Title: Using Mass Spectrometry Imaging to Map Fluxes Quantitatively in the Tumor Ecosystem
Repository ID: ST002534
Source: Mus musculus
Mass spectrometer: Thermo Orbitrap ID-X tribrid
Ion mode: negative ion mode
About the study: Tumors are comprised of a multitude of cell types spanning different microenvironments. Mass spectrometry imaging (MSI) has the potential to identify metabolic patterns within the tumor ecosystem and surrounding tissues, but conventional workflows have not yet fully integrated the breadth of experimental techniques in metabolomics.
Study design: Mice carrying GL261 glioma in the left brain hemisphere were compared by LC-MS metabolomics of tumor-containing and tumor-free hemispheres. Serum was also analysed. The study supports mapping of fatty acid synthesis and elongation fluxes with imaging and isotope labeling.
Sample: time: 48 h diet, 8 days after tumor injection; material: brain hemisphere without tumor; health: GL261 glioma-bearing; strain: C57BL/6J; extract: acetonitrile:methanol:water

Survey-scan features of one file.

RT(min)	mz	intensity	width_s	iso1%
10.96	234.920	8.6e3	88	-
10.96	572.812	7.2e3	100	9
10.96	93.000	5.9e3	18	-
10.96	80.965	2.8e3	16	-
10.99	123.902	8.2e3	49	-
10.99	83.025	7.1e3	51	-
10.99	75.962	4.7e3	18	-
10.99	178.051	4.4e3	37	-
10.99	75.009	3.8e3	21	-
10.99	96.009	2.1e3	33	-
10.99	105.044	1.8e3	16	-
10.99	115.040	1.6e3	8	-
11.02	252.934	1.7e4	229	-
11.02	105.936	7.0e3	31	-
11.02	93.019	5.4e3	21	-
11.02	99.020	3.7e3	12	-
11.02	124.040	2.2e3	29	-
11.02	93.009	2.1e3	10	-
11.02	199.170	2.1e3	19	-
11.02	116.959	1.7e3	53	-
11.06	94.990	7.3e3	45	-
11.06	173.496	5.1e3	16	-
11.06	96.970	5.0e3	12	-
11.06	145.098	3.5e3	12	-
11.06	116.035	2.4e3	74	-
11.06	152.072	1.9e3	12	-
11.06	185.082	1.4e3	16	-
11.09	175.960	7.6e3	12	-
11.09	195.906	5.5e3	8	-
11.09	272.883	4.1e3	12	-
11.09	90.028	3.0e3	18	-
11.09	114.934	2.7e3	10	-
11.09	111.009	1.6e3	20	-
11.12	144.975	4.1e3	43	-
11.15	350.914	1.3e4	20	-
11.15	162.982	2.3e3	25	-
11.15	97.041	1.9e3	35	-
11.15	116.072	1.8e3	21	-
11.19	96.960	2.9e3	16	-
11.22	105.936	7.8e3	12	-
11.22	88.040	7.4e3	45	-
11.22	100.986	6.5e3	8	-
11.22	96.977	5.4e3	8	-
11.22	113.036	1.5e3	107	-
11.25	548.867	2.2e4	195	6
11.25	654.883	1.6e3	12	-
11.25	127.897	1.5e3	25	-
11.29	138.935	5.1e3	12	-
11.29	157.123	5.0e3	37	-
11.29	96.970	4.6e3	23	-
11.29	148.040	3.5e3	53	-
11.32	100.986	7.8e3	14	-
11.32	76.969	6.6e3	16	-
11.32	87.009	5.8e3	43	-
11.32	134.047	5.0e3	35	-
11.32	560.838	3.2e3	12	-
11.32	74.025	2.5e3	16	-
11.32	239.140	1.9e3	51	-
11.32	351.311	1.9e3	20	-
11.32	171.103	1.7e3	49	-
11.35	350.914	8.3e3	27	-
11.35	94.990	6.8e3	14	-
11.35	75.962	4.9e3	20	-
11.35	99.020	3.6e3	23	-
11.35	80.965	3.2e3	23	-
11.35	584.937	2.1e3	98	-
11.35	100.040	1.5e3	53	-
11.38	175.960	7.3e3	22	-
11.38	724.830	3.8e3	66	-
11.38	75.009	3.5e3	18	-
11.38	96.960	3.0e3	57	-
11.38	124.040	2.6e3	22	-
11.38	592.831	2.4e3	127	-
11.38	77.970	1.9e3	43	-
11.42	158.950	5.7e3	64	-
11.42	212.913	5.0e3	226	-
11.42	91.040	4.1e3	53	-
11.42	179.056	2.8e3	14	-
11.42	760.901	2.5e3	72	-
11.42	111.009	2.2e3	35	-
11.45	173.104	8.4e3	10	-
11.45	102.056	4.5e3	23	-
11.48	90.971	6.6e3	59	-
11.48	200.953	2.8e3	64	-
11.48	131.083	2.7e3	14	-
11.48	117.019	2.6e3	43	-
11.48	192.023	1.7e3	51	-
11.51	125.900	4.2e3	37	-
11.55	89.024	1.9e4	14	-
11.55	173.494	4.8e3	25	-
11.55	666.857	2.1e3	47	-
11.58	124.040	2.7e3	20	-
11.58	746.812	2.4e3	27	-
11.58	130.051	1.9e3	103	-
11.61	87.009	5.3e3	14	-
11.61	142.051	2.0e3	107	-
11.64	92.022	7.8e3	23	-
11.64	194.906	7.1e3	10	-
11.64	90.028	3.4e3	16	-
11.64	87.003	2.0e3	14	-
